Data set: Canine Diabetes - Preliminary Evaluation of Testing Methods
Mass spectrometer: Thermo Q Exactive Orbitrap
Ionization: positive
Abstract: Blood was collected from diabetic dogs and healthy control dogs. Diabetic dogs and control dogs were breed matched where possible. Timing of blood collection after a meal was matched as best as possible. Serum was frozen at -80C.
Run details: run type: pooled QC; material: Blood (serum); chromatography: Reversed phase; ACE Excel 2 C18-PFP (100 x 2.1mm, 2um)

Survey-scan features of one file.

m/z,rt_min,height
70.013,0.93,7.1e5
355.011,0.94,8.5e5
638.098,0.94,5.3e5
146.081,0.94,4.9e5
331.043,0.94,1.5e6
160.060,0.94,1.5e6
623.133,0.94,3.2e5
134.045,0.95,5.9e5
359.007,0.95,3.2e5
168.032,0.95,3.2e5
186.539,0.95,2.6e5
157.061,0.95,1.8e6
132.065,0.96,8.5e5
127.050,0.96,3.7e5
88.039,0.96,3.3e5
131.112,0.96,2.3e5
153.021,0.96,9.2e5
123.011,0.97,3.9e5
219.097,0.97,2.8e5
143.081,0.97,1.5e6
184.071,0.97,4.6e5
132.102,0.97,2.7e5
171.138,0.97,2.6e5
115.075,0.98,6.5e5
148.096,0.98,5.0e5
247.092,0.98,4.6e5
111.039,0.98,3.2e5
305.206,0.98,4.6e5
257.160,0.98,7.0e5
103.039,0.99,1.1e6
204.043,0.99,8.5e5
139.531,0.99,5.4e5
185.042,0.99,4.5e5
109.520,0.99,4.0e5
151.039,0.99,3.9e5
142.034,0.99,3.0e5
118.526,0.99,3.0e5
192.032,1.00,8.2e5
130.526,1.00,4.1e5
185.030,1.00,4.5e5
